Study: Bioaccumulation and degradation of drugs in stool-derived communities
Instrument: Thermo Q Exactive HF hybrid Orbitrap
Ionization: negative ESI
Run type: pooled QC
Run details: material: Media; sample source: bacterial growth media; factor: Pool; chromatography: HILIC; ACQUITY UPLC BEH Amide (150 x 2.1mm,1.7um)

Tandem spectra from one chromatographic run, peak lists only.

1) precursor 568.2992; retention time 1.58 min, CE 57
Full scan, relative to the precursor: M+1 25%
data = [(51.0400,94),(54.9623,96),(206.9006,90),(283.2154,100)]

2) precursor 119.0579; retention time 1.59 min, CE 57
data = [(59.0129,100),(73.0286,11),(101.0235,2)]

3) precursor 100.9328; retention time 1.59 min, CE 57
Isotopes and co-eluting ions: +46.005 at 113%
data = [(89.9184,89),(97.0070,87),(100.9318,100)]

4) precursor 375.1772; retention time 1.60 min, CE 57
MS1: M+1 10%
data = [(104.9417,34),(133.0495,49),(241.1190,100),(310.9562,34)]

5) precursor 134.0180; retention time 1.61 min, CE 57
data = [(65.0136,9),(68.0243,3),(92.0245,32),(107.0139,3),(107.0355,100),(134.0156,7)]

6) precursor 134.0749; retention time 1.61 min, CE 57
data = [(65.0136,9),(68.0244,3),(92.0246,29),(107.0354,100),(134.0733,7)]

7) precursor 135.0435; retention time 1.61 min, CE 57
data = [(65.0137,4),(66.0168,6),(92.0246,12),(93.0218,10),(93.0277,36),(107.0356,29),(108.0322,25),(108.0390,100)]

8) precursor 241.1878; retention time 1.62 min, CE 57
data = [(58.0287,4),(70.0290,8),(82.0289,34),(84.0087,3),(84.0444,3),(112.0398,8),(126.0916,2),(127.0506,6),(130.0864,10),(141.1026,26),(168.0895,2),(169.0980,3),(197.1076,4),(197.1292,100)]

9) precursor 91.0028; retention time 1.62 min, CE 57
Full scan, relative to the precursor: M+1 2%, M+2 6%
data = [(56.0049,81),(77.9481,85),(78.0040,100),(78.5916,85)]

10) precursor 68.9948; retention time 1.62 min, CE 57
data = [(62.0175,4),(64.9235,5),(65.4195,5),(68.9948,100)]

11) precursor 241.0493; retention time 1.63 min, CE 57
data = [(70.0288,11),(82.0289,47),(84.0444,6),(111.0320,4),(112.0396,10),(114.0919,3),(126.0924,3),(127.0503,7),(130.0866,15),(141.1026,32),(154.1231,3),(168.0907,4),(169.1342,3),(197.1292,100)]

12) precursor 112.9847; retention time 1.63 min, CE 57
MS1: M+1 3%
data = [(68.9948,100),(112.9849,5)]

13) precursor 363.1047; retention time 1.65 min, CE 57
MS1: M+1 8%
data = [(59.0129,35),(119.0342,100),(130.1933,6),(160.0708,6),(247.3920,6)]

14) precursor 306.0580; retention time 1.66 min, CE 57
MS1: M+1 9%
data = [(61.9874,100)]

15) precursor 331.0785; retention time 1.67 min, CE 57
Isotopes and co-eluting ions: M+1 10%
data = [(51.4754,4),(67.1201,4),(73.0620,4),(73.7411,4),(77.2837,4),(87.0079,100),(114.5821,5),(318.6812,4)]

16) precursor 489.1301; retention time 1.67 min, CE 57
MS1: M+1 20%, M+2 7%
data = [(62.5568,25),(73.0975,30),(106.5035,27),(147.6360,26),(169.2459,28),(204.0051,30),(245.0599,100)]

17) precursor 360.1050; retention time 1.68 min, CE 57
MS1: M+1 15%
data = [(115.8969,7),(116.0344,100),(223.8185,7),(269.9006,7)]

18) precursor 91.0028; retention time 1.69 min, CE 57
data = [(56.0595,83),(75.8177,100)]

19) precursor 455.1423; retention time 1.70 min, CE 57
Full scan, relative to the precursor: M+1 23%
data = [(88.5327,9),(167.0819,26),(173.6079,9),(195.2645,11),(211.0723,100),(238.7500,8),(242.4280,8)]

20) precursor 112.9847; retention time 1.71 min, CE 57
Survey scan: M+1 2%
data = [(68.9948,100),(112.9848,5)]

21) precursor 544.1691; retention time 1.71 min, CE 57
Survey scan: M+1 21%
data = [(145.0409,44),(297.9550,50),(300.0995,100),(464.3412,50)]

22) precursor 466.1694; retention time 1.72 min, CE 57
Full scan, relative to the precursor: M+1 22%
data = [(68.6262,15),(93.6030,12),(139.0512,14),(154.7374,14),(155.0818,19),(199.0726,100),(302.5579,23)]

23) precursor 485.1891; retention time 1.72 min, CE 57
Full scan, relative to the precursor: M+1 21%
data = [(57.0090,29),(203.1285,31),(241.1194,100),(473.8013,27)]

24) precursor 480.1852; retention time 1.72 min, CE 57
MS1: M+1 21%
data = [(67.0598,11),(114.9680,11),(116.9247,13),(169.0977,32),(213.0881,100),(473.7462,12)]

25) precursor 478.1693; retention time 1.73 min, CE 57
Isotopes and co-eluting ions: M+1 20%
data = [(149.8470,10),(167.0822,24),(211.0719,100),(444.0853,11)]

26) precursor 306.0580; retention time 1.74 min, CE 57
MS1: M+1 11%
data = [(61.9874,100),(91.0856,7),(225.1760,7),(262.0828,8)]

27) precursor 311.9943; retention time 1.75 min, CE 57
data = [(61.0462,6),(68.9160,6),(104.9470,6),(107.0351,18),(134.0465,100),(229.8819,6)]

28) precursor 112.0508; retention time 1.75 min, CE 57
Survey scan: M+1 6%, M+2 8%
data = [(54.3703,3),(62.2629,3),(62.6292,3),(78.3252,3),(112.0508,100)]

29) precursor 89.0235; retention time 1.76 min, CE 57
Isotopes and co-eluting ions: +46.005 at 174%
data = [(55.9959,18),(60.1035,13),(89.0236,100)]

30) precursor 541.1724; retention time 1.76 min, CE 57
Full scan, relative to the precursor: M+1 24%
data = [(69.6234,46),(100.7433,52),(110.2379,49),(113.2390,45),(132.2399,50),(134.0466,100),(446.2195,46)]

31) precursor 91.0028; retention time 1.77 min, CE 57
data = [(53.0611,90),(64.3212,100)]

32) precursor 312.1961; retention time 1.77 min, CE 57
data = [(92.0245,3),(107.0355,7),(134.0141,2),(134.0465,100),(266.0891,6)]

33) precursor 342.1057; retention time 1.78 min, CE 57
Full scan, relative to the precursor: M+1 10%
data = [(50.3190,10),(54.1232,11),(56.1053,12),(75.0079,100),(77.2800,11),(79.7794,13),(111.6971,11),(118.4612,14),(139.7739,10),(210.3042,11),(251.7426,12)]

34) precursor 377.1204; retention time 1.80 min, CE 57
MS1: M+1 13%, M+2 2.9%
data = [(51.4401,22),(100.6444,24),(133.0503,100)]

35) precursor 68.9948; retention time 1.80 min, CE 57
data = [(65.3934,8),(68.9949,100)]

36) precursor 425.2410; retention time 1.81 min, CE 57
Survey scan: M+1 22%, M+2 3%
data = [(53.6111,34),(55.6350,29),(60.6228,28),(70.8365,34),(78.3419,36),(79.3789,30),(79.4915,35),(404.0812,39),(425.2399,100)]

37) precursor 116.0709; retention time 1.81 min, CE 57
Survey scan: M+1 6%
data = [(99.9249,44),(116.0710,100)]

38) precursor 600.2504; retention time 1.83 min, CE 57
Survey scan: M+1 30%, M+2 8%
data = [(68.9861,64),(103.9467,73),(181.1154,69),(506.8519,78),(600.2432,100)]

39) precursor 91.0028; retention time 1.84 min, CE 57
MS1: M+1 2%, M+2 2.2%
data = [(66.2963,94),(76.8685,100)]

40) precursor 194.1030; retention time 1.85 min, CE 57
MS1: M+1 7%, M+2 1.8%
data = [(58.3023,71),(68.7719,75),(95.6813,79),(104.9379,92),(134.7955,69),(138.6485,81),(141.2048,72),(141.7492,82),(160.7881,100)]

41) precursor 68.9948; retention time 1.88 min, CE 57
data = [(57.2075,5),(68.9949,100)]

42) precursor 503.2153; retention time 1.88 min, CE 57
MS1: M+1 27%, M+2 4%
data = [(102.2097,39),(107.7115,44),(110.7525,38),(127.0498,60),(162.2526,42),(179.4568,51),(257.7957,49),(275.1042,100),(302.5572,45)]

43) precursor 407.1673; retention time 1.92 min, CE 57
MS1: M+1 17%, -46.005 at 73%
data = [(58.5536,24),(68.7716,30),(87.0193,25),(94.7137,28),(106.4702,29),(139.4894,26),(183.7905,31),(227.1031,100),(357.4540,28)]

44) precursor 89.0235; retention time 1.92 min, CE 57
data = [(82.8637,19),(89.0238,100)]

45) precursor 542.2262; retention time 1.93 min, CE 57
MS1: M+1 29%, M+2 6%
data = [(104.9489,66),(227.1035,71),(230.0819,66),(314.1138,100)]

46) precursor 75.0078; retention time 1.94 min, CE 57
data = [(72.9921,6),(75.0079,100)]

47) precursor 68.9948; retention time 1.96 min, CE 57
data = [(57.3206,6),(68.9948,100)]

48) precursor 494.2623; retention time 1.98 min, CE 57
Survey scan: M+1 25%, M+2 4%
data = [(116.0709,30),(165.1835,9),(172.7884,9),(185.1657,9),(329.6611,8),(408.7054,9),(422.4089,8),(494.2630,100)]

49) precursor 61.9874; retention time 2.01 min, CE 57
data = [(61.9874,100)]

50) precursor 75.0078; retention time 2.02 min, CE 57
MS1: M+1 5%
data = [(61.4482,6),(75.0079,100)]

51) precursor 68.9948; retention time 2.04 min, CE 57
data = [(68.9949,100)]

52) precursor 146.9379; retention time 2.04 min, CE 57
data = [(60.9379,34),(61.7800,27),(72.2145,27),(87.9245,73),(89.2055,37),(102.9478,100),(115.7398,34)]

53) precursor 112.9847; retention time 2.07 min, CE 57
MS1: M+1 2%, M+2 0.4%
data = [(68.9948,100),(112.9848,4)]

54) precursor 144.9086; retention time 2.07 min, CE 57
data = [(79.9565,9),(80.9644,100),(101.8987,5),(134.6492,6)]

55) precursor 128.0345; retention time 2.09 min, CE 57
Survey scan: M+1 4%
data = [(77.7537,8),(128.0344,100)]

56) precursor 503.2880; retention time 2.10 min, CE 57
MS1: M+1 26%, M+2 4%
data = [(183.1506,14),(193.0904,10),(227.1401,11),(242.7396,11),(503.2871,100)]

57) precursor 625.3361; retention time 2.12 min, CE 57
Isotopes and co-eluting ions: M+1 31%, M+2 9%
data = [(57.8690,29),(58.1116,28),(59.6715,31),(59.9852,31),(302.5591,36),(304.4835,31),(372.4030,32),(625.3337,100)]

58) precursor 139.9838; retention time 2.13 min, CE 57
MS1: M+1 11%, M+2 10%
data = [(76.0219,10),(84.1913,5),(85.2122,5),(95.9336,100),(109.3309,5),(127.2683,5),(139.9838,66)]

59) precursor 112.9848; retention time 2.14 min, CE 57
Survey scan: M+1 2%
data = [(68.9948,100),(112.9848,3)]

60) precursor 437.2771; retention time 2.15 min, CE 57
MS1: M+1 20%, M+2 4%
data = [(114.0551,28),(146.9485,28),(149.0562,27),(437.2756,100)]

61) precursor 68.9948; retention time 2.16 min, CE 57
data = [(58.9326,5),(68.9948,100)]

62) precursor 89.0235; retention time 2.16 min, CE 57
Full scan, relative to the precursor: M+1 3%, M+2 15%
data = [(89.0233,100)]

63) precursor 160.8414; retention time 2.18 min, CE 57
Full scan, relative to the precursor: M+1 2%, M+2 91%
data = [(160.8091,2),(160.8415,100),(160.8829,2)]

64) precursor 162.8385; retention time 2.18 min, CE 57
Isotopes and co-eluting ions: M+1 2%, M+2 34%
data = [(162.8074,1),(162.8131,1),(162.8385,100),(162.8770,2)]

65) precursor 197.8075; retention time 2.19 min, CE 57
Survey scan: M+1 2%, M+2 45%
data = [(160.8415,35),(162.8385,100),(162.8721,2),(197.8077,75)]

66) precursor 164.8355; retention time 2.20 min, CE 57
data = [(104.1097,1),(164.8356,100)]

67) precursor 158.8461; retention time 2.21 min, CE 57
data = [(97.0288,2),(118.8748,1),(121.1173,1),(158.8461,100)]

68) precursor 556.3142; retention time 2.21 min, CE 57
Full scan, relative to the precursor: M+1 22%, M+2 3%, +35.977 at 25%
data = [(171.9237,13),(262.8362,14),(303.2929,16),(333.9213,14),(556.3146,100)]

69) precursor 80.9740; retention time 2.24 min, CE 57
data = [(57.6061,88),(75.3200,100)]

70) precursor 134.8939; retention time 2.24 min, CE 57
data = [(99.9250,22),(119.8739,1),(134.8939,100)]

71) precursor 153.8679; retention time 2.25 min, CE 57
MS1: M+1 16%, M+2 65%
data = [(59.0388,2),(81.0048,2),(118.8989,4),(153.8679,100)]

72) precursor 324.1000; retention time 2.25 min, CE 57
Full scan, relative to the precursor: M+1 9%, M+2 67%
data = [(56.6020,46),(56.8326,47),(74.6076,48),(81.1186,57),(84.0135,58),(93.1633,54),(130.7507,51),(154.7393,47),(288.1254,100)]

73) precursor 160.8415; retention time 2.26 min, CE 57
data = [(160.7993,1),(160.8415,100),(160.8739,2)]

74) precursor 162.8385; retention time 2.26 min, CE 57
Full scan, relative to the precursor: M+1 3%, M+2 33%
data = [(102.0948,1),(109.1493,1),(162.8385,100)]

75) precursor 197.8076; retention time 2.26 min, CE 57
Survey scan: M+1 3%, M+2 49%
data = [(160.8415,37),(162.8385,100),(197.8076,95)]

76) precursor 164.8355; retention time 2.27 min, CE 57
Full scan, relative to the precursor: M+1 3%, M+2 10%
data = [(59.2860,1),(73.4147,1),(94.8424,1),(132.5329,2),(164.8355,100)]

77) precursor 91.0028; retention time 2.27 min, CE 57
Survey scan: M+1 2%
data = [(54.5544,86),(55.2804,80),(57.7723,100),(60.0164,99)]

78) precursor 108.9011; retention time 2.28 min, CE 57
data = [(56.7485,40),(69.1755,41),(93.0947,36),(108.9008,100)]

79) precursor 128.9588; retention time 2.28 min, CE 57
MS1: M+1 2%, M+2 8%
data = [(54.1955,89),(55.7301,86),(73.8324,90),(81.3869,78),(84.0099,79),(111.9839,100)]

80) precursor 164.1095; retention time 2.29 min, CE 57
data = [(72.0082,32),(91.0545,2),(147.0444,100)]

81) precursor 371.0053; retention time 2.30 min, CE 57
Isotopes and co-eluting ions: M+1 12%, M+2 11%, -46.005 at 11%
data = [(52.0300,38),(116.0497,65),(203.0818,100),(241.0378,89)]

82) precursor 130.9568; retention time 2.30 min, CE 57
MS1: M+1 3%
data = [(63.0157,79),(81.0313,100),(97.0386,88),(120.8868,90)]

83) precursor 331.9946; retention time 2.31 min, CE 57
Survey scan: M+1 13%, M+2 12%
data = [(80.1440,19),(147.0444,33),(158.0827,16),(164.0706,100),(198.4760,20)]

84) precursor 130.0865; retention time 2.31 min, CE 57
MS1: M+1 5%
data = [(93.9690,1),(130.0866,100)]

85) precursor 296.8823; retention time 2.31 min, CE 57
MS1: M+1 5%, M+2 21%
data = [(54.2680,4),(63.9150,4),(65.1860,4),(65.6627,4),(65.6970,4),(74.7586,4),(85.8265,4),(99.2532,4),(100.6610,4),(111.5872,4),(128.9588,100),(131.5029,5)]

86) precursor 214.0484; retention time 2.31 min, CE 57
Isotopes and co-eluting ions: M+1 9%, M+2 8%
data = [(113.0346,4),(125.0348,4),(130.0866,100),(184.0724,9)]

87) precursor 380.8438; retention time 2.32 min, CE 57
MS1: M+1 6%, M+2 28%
data = [(58.4418,10),(74.8825,11),(128.9590,100),(139.5950,11),(141.4446,10)]

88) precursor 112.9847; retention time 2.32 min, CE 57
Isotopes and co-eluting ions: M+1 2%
data = [(67.0872,2),(68.9948,100),(84.6369,2),(102.2822,2),(112.9848,5)]

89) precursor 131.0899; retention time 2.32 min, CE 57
data = [(66.5002,4),(90.6117,4),(94.7286,5),(131.0902,100)]

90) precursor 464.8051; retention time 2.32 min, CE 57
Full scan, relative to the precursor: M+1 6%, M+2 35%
data = [(70.6832,48),(102.7767,46),(103.6437,40),(109.8142,41),(128.9588,100),(166.7374,41),(416.8070,42)]

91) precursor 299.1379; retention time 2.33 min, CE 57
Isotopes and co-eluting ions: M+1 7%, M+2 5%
data = [(128.9591,12),(130.0865,100),(130.9565,8),(132.0865,3)]
